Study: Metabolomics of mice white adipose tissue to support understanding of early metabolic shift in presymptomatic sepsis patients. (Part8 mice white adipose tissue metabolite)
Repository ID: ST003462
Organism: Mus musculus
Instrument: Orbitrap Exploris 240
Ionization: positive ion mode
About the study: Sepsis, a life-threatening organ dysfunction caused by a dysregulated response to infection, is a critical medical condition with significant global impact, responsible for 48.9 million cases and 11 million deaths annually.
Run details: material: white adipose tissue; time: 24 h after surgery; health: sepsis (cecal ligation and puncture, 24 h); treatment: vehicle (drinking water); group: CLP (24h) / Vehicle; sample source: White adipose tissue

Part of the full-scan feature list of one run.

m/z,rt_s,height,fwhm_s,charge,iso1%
288.290,586,6.6e4,9,-,-
834.600,587,1.3e5,12,-,-
127.075,587,8.3e4,10,-,-
557.348,587,8.2e4,10,-,-
136.990,587,7.5e4,8,-,-
343.296,587,2.2e5,9,-,-
287.269,587,7.2e4,4,-,-
267.194,588,1.7e5,5,-,-
193.970,588,7.5e4,15,-,-
227.201,589,2.9e5,5,-,-
406.120,589,2.6e5,4,-,-
535.400,589,1.3e5,14,2,64
244.227,589,1.1e5,13,-,-
357.300,589,8.7e4,3,-,-
209.190,589,1.8e5,11,-,-
129.055,589,1.2e5,111,-,-
397.292,589,1.0e5,3,-,-
184.133,589,6.6e4,11,-,-
239.163,590,1.3e5,249,-,-
206.089,590,8.4e4,18,-,-
89.085,590,7.6e4,12,-,-
190.988,590,7.1e4,6,-,-
601.374,590,6.8e4,3,-,-
143.107,590,6.7e4,8,-,-
299.222,591,1.1e5,4,-,-
339.214,591,1.1e5,3,-,-
446.801,591,9.7e4,18,-,-
240.232,591,9.4e4,5,-,-
512.416,591,7.5e4,9,-,-
257.247,591,7.5e4,13,-,-
131.070,591,7.2e4,9,-,-
197.154,591,7.0e4,7,-,-
361.222,591,6.9e4,9,-,-
284.267,591,6.9e4,5,-,-
214.217,592,2.5e5,4,-,-
383.141,592,2.2e5,4,-,-
255.158,592,9.0e4,46,-,-
139.075,592,7.7e4,15,-,-
193.143,592,7.3e4,17,-,-
571.931,592,1.8e5,19,-,-
189.112,592,1.2e5,31,-,-
267.231,592,7.6e4,16,-,-
192.008,592,7.4e4,5,-,-
315.253,592,6.6e4,9,-,-
301.237,593,1.7e5,4,-,-
579.361,593,7.0e4,8,-,-
253.143,593,6.9e4,22,-,-
556.442,593,6.8e4,14,-,-
87.084,594,2.0e5,8,-,-
249.206,594,8.4e4,26,-,-
289.274,594,6.7e4,3,-,-
281.912,594,6.6e4,7,-,-
343.332,594,7.6e5,4,1,18
197.117,594,7.4e4,5,-,-
289.237,595,1.7e5,5,-,-
513.387,595,1.3e5,11,-,-
314.269,595,1.0e5,3,-,-
355.246,595,8.3e4,4,-,-
331.889,595,7.6e4,8,-,-
158.962,595,7.6e4,7,-,-
637.468,595,6.9e4,7,-,-
311.219,596,1.3e5,5,-,-
293.209,596,9.4e4,5,-,-
350.947,596,7.8e4,12,-,-
783.572,596,6.6e4,4,-,-
571.429,596,2.6e5,21,1,26
350.290,596,1.0e5,3,-,-
237.221,596,8.8e4,37,-,-
256.300,596,8.7e4,12,-,-
103.050,596,7.3e4,9,-,-
455.262,596,7.0e4,4,-,-
285.242,597,3.2e5,8,1,23
412.378,597,2.1e5,4,-,-
243.195,597,1.7e5,8,-,-
276.290,597,1.6e5,4,-,-
356.352,597,1.6e5,3,-,-
127.112,597,1.4e5,7,-,-
207.174,597,7.9e4,34,-,-
150.113,597,7.5e4,5,-,-
601.374,597,6.6e4,3,-,-
329.211,598,2.0e5,4,-,-
570.421,598,1.2e5,4,-,-
295.226,598,8.0e4,12,-,-
380.337,598,7.3e4,14,-,-
242.284,598,7.1e4,3,-,-
246.862,599,9.9e4,105,-,-
163.075,599,7.0e4,9,-,-
371.101,600,5.9e5,4,1,26
480.157,600,5.5e5,4,1,38
297.082,600,4.6e5,3,-,-
445.120,600,4.4e5,4,1,34
223.064,600,3.1e5,4,-,-
167.055,600,2.4e5,3,-,-
526.395,600,1.5e5,3,-,-
482.369,600,1.4e5,3,-,-
438.342,600,1.2e5,3,-,-
448.349,600,7.1e4,5,-,-
491.374,600,9.5e4,9,-,-
557.348,600,8.4e4,3,-,-
313.310,600,7.2e4,43,-,-
233.175,600,6.6e4,10,-,-
87.083,601,4.9e5,3,-,-
359.243,601,1.2e5,53,-,-
261.242,601,9.7e4,3,-,-
512.795,601,7.9e4,18,-,-
131.070,601,7.6e4,39,-,-
427.378,601,7.5e4,20,-,-
337.272,601,7.4e4,50,-,-
153.127,601,6.6e4,18,-,-
566.322,602,4.6e5,4,1,28
782.570,602,1.3e5,59,-,-
197.154,602,9.3e4,24,-,-
440.267,602,8.2e4,8,-,-
193.122,602,8.0e4,20,-,-
542.322,602,7.9e5,4,1,31
358.241,602,1.6e5,5,-,-
115.039,602,1.6e5,37,-,-
482.405,602,1.1e5,32,-,-
631.392,602,9.5e4,18,-,-
297.279,602,8.0e4,55,-,-
315.134,602,7.2e4,11,-,-
367.251,603,1.5e5,5,-,-
400.342,603,1.5e5,4,-,-
290.926,603,1.0e5,135,-,-
834.601,603,1.0e5,59,-,-
103.075,603,8.8e4,25,-,-
89.964,603,7.8e4,9,-,-
193.970,603,7.3e4,12,-,-
353.230,604,3.6e5,9,1,18
294.240,604,3.3e5,3,-,-
502.293,604,2.3e5,4,-,-
85.101,604,9.8e4,39,-,-
398.232,604,9.2e4,3,-,-
624.236,604,7.8e4,7,-,-
139.075,604,7.6e4,54,-,-
446.802,604,7.5e4,16,-,-
700.262,604,7.4e4,13,-,-
154.123,604,7.2e4,7,-,-
230.183,604,7.1e4,12,-,-
549.416,604,2.2e5,20,2,61
348.275,604,1.0e5,9,-,-
380.337,604,8.8e4,26,-,-
98.079,604,8.4e4,33,-,-
565.855,605,9.6e4,41,-,-
503.799,605,6.6e4,16,-,-
601.374,606,7.9e4,18,-,-
113.096,606,8.1e4,8,-,-
528.768,607,8.4e4,19,-,-
495.224,607,7.1e4,7,-,-
319.284,607,6.6e4,8,-,-
309.241,608,1.1e5,41,-,-
491.309,608,8.5e4,14,-,-
301.237,608,8.3e4,3,-,-
360.363,608,1.9e5,5,-,-
469.295,608,7.5e4,20,-,-
285.206,608,7.3e4,7,-,-
239.200,608,7.0e4,4,-,-
250.214,610,1.6e5,3,-,-
163.075,610,7.6e4,7,-,-
469.361,610,6.6e4,7,-,-
67.054,610,7.4e4,12,-,-
659.481,610,7.2e4,6,-,-
343.296,610,6.7e4,28,-,-
783.573,610,6.6e4,5,-,-
615.454,611,9.8e4,16,-,-
87.085,611,9.5e4,9,-,-
269.211,611,9.4e4,79,-,-
313.274,611,4.8e5,12,1,21
587.868,611,1.1e5,16,-,-
136.990,611,7.3e4,9,-,-
207.159,611,7.0e4,17,-,-
299.258,612,8.1e5,9,1,19
321.240,612,1.1e5,12,-,-
315.134,612,8.0e4,49,-,-
174.962,612,7.9e4,35,-,-
267.231,613,8.5e4,23,-,-
586.453,613,8.5e4,3,-,-
653.406,613,8.0e4,4,-,-
213.160,613,7.0e4,10,-,-
249.206,613,7.0e4,10,-,-
244.227,613,7.4e4,29,-,-
253.180,614,8.8e4,35,-,-
542.426,614,7.8e4,3,-,-
206.988,615,7.3e4,10,-,-
261.242,615,5.7e5,5,1,20
320.316,615,2.2e5,4,-,-
88.022,615,7.8e4,10,-,-
127.075,615,7.5e4,26,-,-
283.225,615,6.9e4,3,-,-
87.078,616,2.2e5,9,-,-
303.289,616,1.9e5,5,-,-
254.248,616,8.5e4,5,-,-
323.916,616,8.4e4,63,-,-
568.341,617,1.8e5,5,-,-
311.295,617,1.7e5,7,-,-
521.325,617,1.3e5,13,-,-
383.246,617,1.1e5,3,-,-
400.273,617,9.9e4,3,-,-
183.138,617,9.2e4,178,-,-
287.269,617,7.7e4,20,-,-
197.117,617,7.6e4,11,-,-
363.172,617,8.0e5,4,1,24
385.154,617,3.8e5,5,-,-
326.269,617,2.1e5,9,-,-
305.269,617,2.0e5,5,-,-
394.214,617,1.6e5,4,-,-
318.264,617,8.5e4,13,-,-
352.246,617,8.3e4,3,-,-
109.065,617,8.2e4,30,-,-
113.096,617,8.2e4,7,-,-
401.128,617,7.9e4,3,-,-
331.889,617,7.4e4,16,-,-
103.050,617,7.4e4,17,-,-
194.115,618,4.0e5,6,-,-
283.263,618,3.9e5,76,1,19
631.393,618,8.7e4,12,-,-
253.143,618,7.8e4,49,-,-
415.211,618,7.6e4,36,-,-
495.224,618,6.7e4,5,-,-
325.235,619,3.2e5,5,-,-
303.253,619,9.8e4,4,-,-
281.210,619,8.8e4,20,-,-
154.123,619,8.3e4,7,-,-
135.080,619,7.9e4,9,-,-
84.044,619,9.0e4,34,-,-
716.437,619,7.8e4,34,-,-
517.778,620,8.8e4,24,-,-
300.290,620,6.9e4,18,-,-
615.455,620,6.8e4,7,-,-
527.403,621,1.8e5,17,2,59
399.272,621,1.1e5,7,-,-
546.400,621,7.5e4,8,-,-
491.309,621,7.5e4,10,-,-
193.970,621,7.0e4,14,-,-
153.127,621,6.8e4,32,-,-
414.322,622,2.1e5,9,-,-
318.264,622,7.6e4,5,-,-
89.085,622,7.1e4,13,-,-
370.295,623,3.8e5,9,1,22
458.348,623,1.4e5,8,-,-
502.374,623,9.0e4,7,-,-
246.178,623,7.2e4,24,-,-
495.224,623,7.2e4,17,-,-
397.272,623,7.0e4,15,-,-
109.065,623,6.8e4,3,-,-
804.489,623,8.5e4,11,-,-
113.096,623,7.2e4,3,-,-
518.812,623,7.2e4,8,-,-
136.990,623,7.0e4,8,-,-
190.988,624,6.6e4,9,-,-
115.039,625,1.4e5,19,-,-
570.356,625,1.4e5,4,-,-
521.829,625,1.0e5,23,-,-
548.452,625,9.7e4,59,-,-
507.793,625,8.1e4,28,-,-
300.261,625,6.6e4,3,-,-
679.341,625,7.6e4,9,-,-
354.270,626,8.7e4,70,-,-
479.371,626,7.8e4,34,-,-
70.065,626,7.0e4,36,-,-
321.240,626,6.8e4,5,-,-
441.330,627,1.1e5,4,-,-
185.154,627,7.0e4,35,-,-
230.183,627,7.2e4,4,-,-
364.342,628,6.8e5,5,1,20
471.236,628,6.5e5,5,1,25
444.299,628,4.0e5,5,1,24
449.254,628,3.9e5,5,1,25
487.210,628,2.4e5,5,-,-
347.315,628,2.0e5,5,-,-
609.881,628,7.6e4,11,-,-
820.599,628,6.6e4,5,-,-
371.101,629,6.6e5,5,1,30
403.127,629,1.7e5,4,-,-
631.393,629,8.2e4,5,-,-
163.075,629,7.2e4,18,-,-
291.195,629,6.8e4,15,-,-
570.458,629,6.7e4,13,-,-
103.075,629,6.9e4,21,-,-
113.096,629,6.9e4,9,-,-
361.222,629,6.7e4,30,-,-
535.335,630,8.2e4,9,-,-
228.232,631,3.9e5,7,-,-
732.547,631,1.8e5,6,-,-
505.390,631,1.4e5,20,2,59
579.362,631,9.4e4,29,-,-
85.101,631,7.6e4,9,-,-
593.442,631,6.8e4,11,-,-
314.269,632,1.5e5,5,-,-
632.277,632,6.6e4,9,-,-
415.211,633,9.6e4,22,-,-
689.525,633,8.4e4,8,-,-
287.269,633,7.2e4,8,-,-
89.085,633,7.8e4,9,-,-
319.284,634,7.2e4,11,-,-
230.183,634,6.9e4,19,-,-
645.498,635,1.1e5,9,-,-
691.350,635,9.2e4,24,-,-
213.185,635,7.6e4,23,-,-
507.793,635,6.7e4,10,-,-
557.348,635,7.8e4,10,-,-
422.311,635,7.6e4,4,-,-
804.489,635,6.8e4,22,-,-
493.281,636,3.2e5,5,-,-
531.236,636,1.2e5,3,-,-
384.194,636,1.2e5,3,-,-
408.368,637,7.6e5,5,1,22
379.238,637,5.2e5,4,1,27
515.262,637,4.2e5,5,1,28
250.086,637,3.0e5,5,-,-
362.211,637,1.7e5,5,-,-
557.445,637,1.7e5,11,-,-
391.342,637,1.3e5,5,-,-
413.324,637,1.1e5,3,-,-
491.309,637,8.5e4,17,-,-
111.080,637,8.4e4,27,-,-
546.355,637,4.5e5,5,1,30
513.418,637,1.8e5,6,-,-
457.400,637,1.1e5,3,-,-
463.342,637,9.6e4,15,-,-
572.453,637,9.5e4,3,-,-
517.778,637,9.1e4,15,-,-
441.330,637,9.1e4,7,-,-
258.243,637,8.3e4,3,-,-
327.078,637,8.2e4,44,-,-
564.359,637,7.6e4,49,-,-
187.096,637,7.5e4,6,-,-
125.032,637,7.2e4,17,-,-
192.008,637,7.1e4,9,-,-
135.080,638,1.1e5,7,-,-
189.112,638,1.1e5,14,-,-
67.054,638,8.1e4,7,-,-
103.050,638,7.4e4,8,-,-
193.122,638,7.1e4,45,-,-
200.164,638,6.7e4,15,-,-
172.133,639,8.1e5,7,-,-
194.115,639,6.1e5,6,-,-
188.128,639,2.8e5,6,-,-
173.117,639,2.3e5,10,-,-
187.133,639,1.2e5,8,-,-
346.276,639,9.6e4,3,-,-
287.149,639,8.9e4,45,-,-
85.101,639,8.2e4,18,-,-
309.241,639,7.7e4,11,-,-
341.209,639,5.5e5,5,-,-
320.279,639,3.6e5,5,-,-
211.206,639,2.1e5,5,-,-
771.978,639,1.4e5,4,-,-
142.123,639,9.0e4,5,-,-
143.107,639,7.4e4,6,-,-
352.246,640,1.2e5,5,-,-
144.066,640,9.5e4,67,-,-
97.101,640,9.2e4,80,-,-
174.962,640,8.2e4,24,-,-
749.463,641,1.4e5,6,2,89
369.428,641,9.8e4,66,-,-
255.158,641,7.6e4,40,-,-
115.039,641,1.5e5,11,-,-
776.573,641,1.1e5,11,-,-
587.868,641,8.7e4,21,-,-
89.964,641,8.1e4,14,-,-
190.988,641,7.1e4,20,-,-
528.767,641,6.9e4,12,-,-
727.450,642,1.9e5,5,2,84
127.112,642,8.3e4,49,-,-
624.236,642,8.0e4,13,-,-
230.890,642,6.8e4,10,-,-
631.393,642,1.1e5,26,-,-
535.335,642,1.0e5,15,-,-
350.947,642,9.3e4,53,-,-
225.185,642,8.0e4,7,-,-
98.079,642,7.5e4,65,-,-
261.221,643,1.7e5,5,-,-
507.793,643,9.8e4,6,-,-
246.178,643,7.0e4,20,-,-
705.437,644,3.1e5,5,2,77
688.521,644,2.6e5,7,1,41
401.337,644,2.0e5,4,-,-
559.289,644,1.5e5,5,-,-
457.350,644,1.4e5,4,-,-
136.989,644,7.6e4,4,-,-
119.086,644,6.7e4,55,-,-
87.085,644,9.3e4,9,-,-
143.070,644,7.7e4,17,-,-
135.117,644,7.5e4,82,-,-
318.264,644,6.9e4,5,-,-
644.495,645,3.4e5,5,1,38
313.310,645,9.8e4,27,-,-
513.322,645,7.5e4,7,-,-
683.424,646,4.1e5,6,2,78
190.077,646,1.0e5,213,-,-
422.311,646,6.7e4,7,-,-
600.468,647,4.8e5,5,1,35
684.427,647,1.6e5,5,-,-
420.319,647,1.1e5,170,-,-
661.411,648,5.2e5,6,2,84
661.312,648,2.9e5,107,-,-
137.096,648,9.5e4,105,-,-
609.881,648,8.7e4,5,-,-
679.341,648,8.0e4,15,-,-
